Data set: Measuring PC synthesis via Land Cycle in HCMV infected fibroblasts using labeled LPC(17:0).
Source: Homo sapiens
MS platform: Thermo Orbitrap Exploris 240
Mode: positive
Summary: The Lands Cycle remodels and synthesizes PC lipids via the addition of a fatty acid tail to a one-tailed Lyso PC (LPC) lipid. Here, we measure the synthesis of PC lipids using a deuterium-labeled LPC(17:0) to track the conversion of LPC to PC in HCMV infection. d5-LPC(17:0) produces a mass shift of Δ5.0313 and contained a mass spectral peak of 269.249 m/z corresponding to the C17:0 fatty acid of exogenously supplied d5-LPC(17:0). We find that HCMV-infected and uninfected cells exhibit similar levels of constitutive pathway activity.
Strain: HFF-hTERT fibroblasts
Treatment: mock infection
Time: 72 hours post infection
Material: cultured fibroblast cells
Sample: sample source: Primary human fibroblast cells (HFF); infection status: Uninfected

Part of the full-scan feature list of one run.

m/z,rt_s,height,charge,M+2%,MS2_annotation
761.6514,475,8.8e5,-,-,
847.6894,475,8.3e5,1,-,
1538.1125,475,7.3e5,1,63,
968.7010,475,6.5e5,1,-,
946.7183,476,9.1e5,1,-,C52H99NO13 [M+H]+
1514.1124,476,9.1e5,1,-,
788.6161,477,2.3e8,1,13,C44H87NO8P+
811.6685,477,2.4e7,1,15,SM 42:3;O2; C47H91N2O6P [M+H]+
833.6499,477,2.0e6,1,-,C47H91N2O6P [M+Na]+
1534.1781,477,1.2e6,1,25,
827.6352,477,8.8e5,-,-,
810.5983,477,1.1e7,1,-,C44H86NNaO8P+
797.5884,477,1.4e6,-,-,
972.7341,479,3.4e6,1,20,Hex2Cer 42:2;O2; C54H101NO13 [M+H]+
796.5848,479,3.0e6,-,-,C45H83NO8P+
778.5745,479,2.4e6,1,17,C45H81NO7P+
994.7159,479,2.1e6,1,21,
662.6078,479,1.5e6,1,-,C42H80NO4+
878.5854,479,1.2e6,1,-,
642.6021,479,1.0e6,1,-,
558.5088,479,1.0e6,1,-,
716.5590,479,9.7e5,1,-,C40H78NO7P [M+H]+
523.4718,479,8.9e5,1,-,
563.4644,479,7.2e5,1,-,
772.5851,480,5.4e6,1,-,C43H83NO8P+
787.6688,480,3.1e6,-,-,
826.6318,480,1.7e6,-,-,C47H89NO8P+
776.6159,480,1.7e6,1,-,PC 35:0; C43H86NO8P [M+H]+
773.6535,480,9.8e5,1,17,
794.5669,481,1.3e6,1,-,C43H82NNaO8P+
814.6318,483,3.0e7,1,15,
799.6686,484,7.3e6,1,14,
837.6178,484,9.4e5,-,-,
821.6510,484,7.5e5,1,34,C46H91N2O6P [M+Na]+
754.5748,485,3.0e6,1,-,C43H80NO7P [M+H]+
776.5571,485,1.2e6,1,-,C43H80NNaO7P+
589.4802,485,2.0e6,1,8,
668.6188,485,1.7e6,1,10,
549.4876,485,1.1e6,1,8,C35H65O4+
584.5249,486,2.3e6,1,7,
684.2030,489,2.8e6,1,41,
1136.8026,489,7.2e6,1,27,
1158.7843,489,4.9e6,1,26,
864.6478,489,8.0e5,1,-,C50H91NO8P+
837.6847,489,7.6e5,-,-,
802.6321,490,2.0e6,1,17,PC 37:1; C45H88NO8P [M+H]+
780.5907,490,1.1e6,1,-,
1162.8183,492,8.3e5,1,27,
1184.7974,492,6.6e5,1,29,
663.4536,492,4.4e7,1,11,
764.5742,492,2.4e7,1,15,
680.4802,492,1.1e7,1,12,
750.5587,492,7.6e6,1,23,
685.4355,492,3.7e6,1,13,
730.5745,492,3.4e6,1,16,C41H81NO7P+
722.5274,492,2.7e6,1,13,
610.5405,492,1.6e6,1,8,
736.5429,492,1.1e6,1,14,
1342.9264,492,1.0e6,1,46,
707.4909,492,9.7e5,1,12,
615.4960,492,9.3e5,1,-,
806.6482,494,1.7e6,1,16,
784.6660,494,1.5e6,1,13,HexCer 40:1;O2; C46H89NO8 [M+H]+
694.6343,494,9.4e5,-,-,
652.6714,494,8.8e5,1,-,
842.6545,494,6.3e5,-,-,
565.5666,494,9.9e6,1,9,C36H73N2O2+
666.6870,494,2.3e6,1,15,
801.6845,494,9.9e5,1,14,
787.6688,495,1.5e7,1,14,
809.6507,495,1.9e6,1,-,
840.6476,495,3.2e6,1,-,
798.6010,495,2.7e6,1,-,
748.6214,495,1.4e6,1,-,
798.6369,495,9.4e5,-,-,PC O-38:3; C46H88NO7P [M+H]+
820.5828,495,9.1e5,1,-,C45H84NNaO8P+
836.1684,497,6.6e5,1,-,
835.6663,497,1.2e7,1,14,C47H93N2NaO6P+
810.6822,497,5.6e6,1,14,HexCer 42:2;O2; C48H91NO8 [M+H]+
832.6635,497,5.2e6,1,16,
792.6714,497,7.8e5,1,17,
813.6844,498,8.6e7,1,14,C47H93N2O6P [M+H]+
903.6537,498,1.2e6,1,18,
911.8026,498,1.1e6,1,21,
828.6477,498,1.0e6,1,-,
774.6371,499,1.2e6,1,18,C44H89NO7P+
756.5901,499,8.5e5,1,-,C43H83NO7P+
974.7501,502,2.4e6,1,19,Hex2Cer 42:1;O2; C54H103NO13 [M+H]+
996.7318,502,1.6e6,1,19,
866.6632,502,1.5e6,-,-,
774.6010,502,1.1e6,1,-,
698.6294,504,1.1e7,1,12,
425.3626,504,3.1e6,1,4,C26H49O4+
684.6139,504,2.0e6,1,11,
656.5826,504,1.4e6,1,9,
867.6666,504,7.5e5,-,-,
614.5354,504,1.6e7,1,8,C36H68O6 [M+NH4]+
619.4907,504,4.6e6,1,7,
453.3938,505,2.2e6,1,6,C28H53O4+
839.7007,505,1.7e6,1,17,
789.6844,505,1.2e6,1,15,C45H93N2O6P [M+H]+
816.6483,507,3.0e6,1,14,
642.5663,507,5.8e6,1,8,
726.6608,507,4.4e6,1,12,
586.5404,507,1.9e6,1,9,DG 32:0; C35H68O5 [M+NH4]+
647.5222,507,1.3e6,1,10,
800.6167,507,1.0e6,1,-,C45H87NO8P+
712.6452,507,8.7e5,1,20,
816.7029,508,3.2e6,1,6,
313.2737,508,6.7e5,1,-,C19H37O3+
591.4959,509,2.3e6,1,8,
801.6845,509,1.8e6,1,17,
670.6345,509,1.8e6,1,12,
602.5871,509,1.0e6,1,10,C40H76NO2+
620.5978,509,7.8e5,1,12,
551.5033,509,2.7e6,1,8,C35H67O4+
758.2220,512,4.0e6,1,54,
842.6635,512,2.5e6,1,19,C48H92NO8P [M+H]+
662.6083,512,1.6e6,1,12,C42H80NO4+
827.7002,512,1.5e6,1,14,
782.6062,512,7.1e5,1,-,C45H85NO7P+
696.6502,514,2.1e6,1,13,
612.5563,514,3.5e6,1,8,DG 34:1; C37H70O5 [M+NH4]+
617.5116,514,2.6e6,1,8,
577.5190,514,1.2e6,1,-,C37H69O4+
646.6135,516,2.2e6,1,11,C42H79NO3 [M+H]+
628.6027,516,1.9e6,1,11,C42H78NO2+
668.5958,516,1.1e6,1,-,
747.7342,516,7.3e5,1,13,
812.6978,520,4.1e6,1,12,HexCer 42:1;O2; C48H93NO8 [M+H]+
834.6794,520,4.0e6,1,17,
638.5720,520,1.3e6,1,10,DG 36:2; C39H72O5 [M+NH4]+
868.6791,520,1.1e6,1,20,PC 42:3; C50H94NO8P [M+H]+
722.6661,520,9.4e5,1,-,
643.5275,521,8.6e5,1,13,
815.7002,522,1.6e7,1,14,
593.5980,522,2.6e6,1,10,C38H77N2O2+
837.6822,522,2.5e6,1,14,C47H95N2O6P [M+Na]+
520.5088,522,1.2e6,1,7,C34H66NO2+
634.6134,522,9.5e5,1,11,Cer 41:2;O2; C41H79NO3 [M+H]+
616.6027,522,9.5e5,1,10,C41H78NO2+
694.7187,522,7.0e5,1,12,C44H92N3O2+
860.6958,523,6.9e5,1,23,
841.7161,526,2.4e6,1,16,C49H98N2O6P+
604.6028,532,2.4e6,1,10,C40H78NO2+
723.7339,532,6.7e5,1,14,
622.6134,533,1.9e6,1,10,Cer 40:1;O2; C40H79NO3 [M+H]+
644.5953,533,1.2e6,1,11,
642.5667,534,9.2e6,1,9,
726.6607,534,6.2e6,1,12,
832.2406,534,2.4e6,1,68,
647.5221,534,2.2e6,1,12,
453.3938,534,8.9e5,1,-,C28H53O4+
684.6136,534,8.3e5,1,9,
712.6452,535,1.3e6,1,13,
481.4252,535,7.4e5,1,-,C30H57O4+
670.6122,536,5.4e6,1,10,
648.6288,536,1.2e7,1,13,Cer 42:2;O2; C42H81NO3 [M+H]+
630.6182,536,1.1e7,1,11,C42H80NO2+
749.7495,536,4.2e6,1,14,
735.7338,536,8.0e5,1,16,
775.7462,537,1.1e6,1,11,
614.5717,538,9.3e6,1,9,
313.2737,538,9.2e5,1,-,C19H37O3+
844.6790,538,8.3e5,1,-,
579.5345,538,2.1e7,1,9,C37H71O4+
698.6656,538,1.4e7,1,13,
619.5270,538,1.1e7,1,9,
684.6500,538,2.6e6,1,8,
870.6946,538,1.7e6,1,16,
656.6185,538,1.5e6,1,10,
1216.0654,538,1.4e6,1,31,
341.3050,538,1.4e6,1,-,C21H41O3+
724.6816,542,7.6e5,1,14,
640.5876,543,1.1e6,1,-,DG 36:1; C39H74O5 [M+NH4]+
645.5429,543,7.8e5,1,8,
670.5978,545,3.0e6,1,10,
754.6922,545,1.6e6,1,13,C46H92NO6+
650.6448,546,1.5e6,1,13,
906.2595,555,1.1e6,1,78,
650.6445,560,7.5e6,1,12,Cer 42:1;O2; C42H83NO3 [M+H]+
632.6339,560,6.8e6,1,10,C42H82NO2+
672.6265,560,3.5e6,1,12,
751.7652,560,3.1e6,1,14,
777.7606,560,7.5e5,1,-,
658.6495,562,8.1e5,1,13,C44H84NO2+
676.6604,563,1.3e6,1,13,Cer 44:2;O2; C44H85NO3 [M+H]+
754.6918,563,5.0e6,1,14,C46H92NO6+
675.5534,563,1.2e6,1,11,
740.6764,563,1.2e6,1,14,
712.6452,563,7.7e5,1,11,
670.5978,564,7.0e6,1,10,
341.3050,566,6.2e6,1,3,C21H41O3+
715.5461,566,1.3e6,1,14,
607.5655,567,6.0e7,1,9,C39H75O4+
726.6968,567,3.6e7,1,13,
642.6028,567,3.4e7,1,10,
647.5582,567,2.3e7,1,9,
1272.1278,567,8.6e6,1,37,
712.6812,567,5.7e6,1,13,
684.6499,567,4.2e6,1,12,
1267.1727,567,2.2e6,1,32,
698.6654,567,1.6e6,1,11,
770.7042,567,1.3e6,1,-,
663.5322,567,1.3e6,1,14,
625.5765,567,1.1e6,1,8,
669.6136,567,9.8e5,1,-,
898.7257,567,9.7e5,1,-,
784.7194,567,6.3e5,1,-,
981.2788,573,7.6e5,1,51,
980.2781,573,7.6e5,-,-,
698.6295,579,1.8e6,1,11,C42H80O6 [M+NH4]+
782.7235,579,1.2e6,1,15,C48H96NO6+
647.4589,580,1.7e6,1,11,
703.5849,592,7.6e5,1,12,
698.6294,594,2.9e6,1,11,
782.7234,594,2.2e6,1,14,C48H96NO6+
647.4587,597,5.4e6,1,11,
810.7547,609,1.0e6,1,12,
726.6609,610,1.3e6,1,-,C44H88NO6+
613.5556,619,6.7e5,1,9,
810.7547,620,9.7e5,1,-,
726.6608,621,1.4e6,1,12,C44H88NO6+
754.6922,648,7.6e5,1,15,C46H92NO6+
792.7078,663,9.0e5,1,18,
876.8016,664,7.9e5,-,-,
818.7235,669,6.6e5,1,18,
978.8481,673,9.4e5,1,-,
902.8171,673,6.5e5,1,23,C57H108NO6+
894.7545,674,1.1e6,1,-,
880.7177,677,2.0e6,1,21,
964.8102,677,1.6e6,1,28,
878.8171,683,1.5e6,1,19,C55H108NO6+
794.7233,683,1.6e6,1,16,
870.7545,688,9.6e5,1,25,
954.8480,688,8.7e5,1,23,
904.8326,688,2.6e6,1,19,C57H110NO6+
820.7389,689,3.1e6,1,18,TG 48:2; C51H94O6 [M+NH4]+
825.6942,689,8.8e5,1,-,C51H94O6 [M+Na]+
896.7701,691,4.4e6,1,22,TG 54:6; C57H98O6 [M+NH4]+
980.8637,691,2.7e6,1,26,
901.7254,691,1.2e6,1,22,
846.7546,695,2.0e6,1,20,
930.8482,699,2.1e6,1,21,
834.7546,702,7.5e5,1,-,TG 49:2; C52H96O6 [M+NH4]+
918.8479,702,7.1e5,1,23,
942.8480,702,6.6e5,1,-,
956.8638,705,2.5e6,1,25,
872.7702,705,3.7e6,1,20,
877.7255,705,1.1e6,1,-,
796.7390,705,1.1e6,1,17,TG 46:0; C49H94O6 [M+NH4]+
880.8326,705,9.1e5,1,21,C55H110NO6+
714.6184,707,1.9e6,1,16,
798.7125,707,1.7e6,1,19,
719.5738,708,1.0e6,1,17,
898.7856,710,7.9e6,1,21,
982.8793,710,7.4e6,1,26,
906.8481,710,6.7e6,1,22,
822.7544,710,5.7e6,1,18,TG 48:1; C51H96O6 [M+NH4]+
968.8636,710,1.9e6,1,27,
903.7409,710,1.7e6,1,21,
892.8327,710,1.6e6,1,24,
827.7099,710,1.3e6,1,19,C51H96O6 [M+Na]+
940.8323,710,9.5e5,1,-,
864.8015,710,8.2e5,1,-,
369.3516,712,2.3e6,1,4,
645.5580,712,2.2e6,1,12,
724.6967,712,1.5e6,1,14,
640.6027,712,1.1e6,1,10,
774.7124,713,1.1e6,1,-,
690.6184,713,1.0e6,1,-,
695.5737,713,7.3e5,1,14,
848.7702,716,5.1e6,1,18,TG 50:2; C53H98O6 [M+NH4]+
932.8639,716,3.1e6,1,22,
853.7256,716,1.4e6,1,17,C53H98O6 [M+Na]+
671.5738,720,1.9e6,1,13,
666.6184,720,1.9e6,1,13,
750.7123,720,1.7e6,1,19,
958.8794,722,3.9e6,1,24,
879.7411,722,1.4e6,1,22,
944.8636,722,8.2e5,1,-,
874.7857,722,5.9e6,1,20,TG 52:3; C55H100O6 [M+NH4]+
836.7702,722,6.7e5,1,-,TG 49:1; C52H98O6 [M+NH4]+
900.8013,729,5.9e6,1,20,
984.8949,729,4.0e6,1,27,
905.7566,729,1.6e6,1,22,
862.7858,729,9.9e5,1,19,TG 51:2; C54H100O6 [M+NH4]+
970.8794,729,8.7e5,1,-,
946.8791,729,7.8e5,1,22,
824.7702,730,2.0e6,1,16,
908.8639,730,1.7e6,1,25,C57H114NO6+
855.7412,736,1.5e6,1,18,
850.7858,737,6.3e6,1,19,
934.8795,737,4.8e6,1,23,
920.8635,737,1.2e6,1,27,
647.5737,737,2.6e6,1,13,
726.7123,737,1.3e6,1,15,
1272.1583,737,7.8e5,1,37,
946.8793,739,1.5e6,1,-,
918.8480,739,7.2e5,1,-,
876.8014,740,9.9e6,1,20,TG 52:2; C55H102O6 [M+NH4]+
960.8950,740,6.6e6,1,23,
881.7566,740,2.1e6,1,18,
369.3516,742,7.2e6,1,4,C27H45+
668.6339,742,6.3e6,1,12,CE 18:1; C45H78O2 [M+NH4]+
752.7279,742,4.2e6,1,17,
1319.2341,742,9.9e5,1,53,
673.5892,742,5.4e6,1,14,
1324.1894,742,1.3e6,1,48,
738.7122,743,7.2e5,1,-,
902.8169,746,7.5e6,1,21,TG 54:3; C57H104O6 [M+NH4]+
986.9107,746,5.9e6,1,23,
907.7721,746,1.9e6,1,20,
972.8951,746,1.3e6,1,-,
944.8638,746,7.7e5,1,-,
778.7436,750,7.1e5,1,15,
694.6498,750,7.0e5,1,14,
936.8952,756,1.6e6,1,23,
852.8015,756,1.4e6,1,20,
878.8171,762,3.0e6,1,20,
883.7724,762,8.1e5,1,20,
962.9107,763,3.5e6,1,22,
948.8950,763,8.5e5,1,25,
904.8326,765,2.7e6,1,21,
988.9262,765,2.5e6,1,24,
974.9107,765,6.3e5,1,22,
909.7879,766,7.6e5,1,22,
675.6051,767,8.9e5,1,14,
369.3516,767,6.3e5,1,-,
701.6207,771,8.1e5,1,11,
780.7594,771,6.6e5,1,18,
930.8484,771,6.4e5,1,35,
964.9264,781,1.2e6,1,22,
880.8328,781,1.1e6,1,20,TG 52:0; C55H106O6 [M+NH4]+
990.9419,786,7.3e5,1,25,
906.8483,786,7.2e5,1,22,TG 54:1; C57H108O6 [M+NH4]+
992.9577,804,1.4e6,1,25,
908.8641,805,1.4e6,1,22,TG 54:0; C57H110O6 [M+NH4]+
376.2120,1021,8.8e5,-,-,
441.2248,1041,1.2e6,-,-,
399.1779,1063,2.3e6,-,-,
381.1674,1064,7.2e5,-,-,
492.4047,1066,2.6e6,-,-,
478.3891,1066,7.0e5,-,-,
394.2225,1066,1.2e6,-,-,
358.2014,1075,9.0e5,-,-,C21H28NO4+
493.4081,1252,9.5e5,-,-,
489.2247,1268,7.1e5,-,-,
760.5856,1312,1.0e6,1,-,
413.2663,1317,7.3e5,-,-,
760.5859,1337,8.6e5,1,-,C42H82NO8P [M+H]+
786.6017,1337,6.3e5,1,-,PC 36:2; C44H84NO8P [M+H]+
256.2634,1623,8.7e6,1,1,
284.2947,1635,7.4e6,1,2,
391.2844,1649,9.2e6,1,3,
492.4046,1649,6.1e6,1,6,
478.3890,1649,1.2e6,-,-,
413.2663,1650,3.6e6,1,4,
338.3418,1655,3.7e6,1,3,C22H43NO [M+H]+
419.3157,1666,7.2e5,1,6,
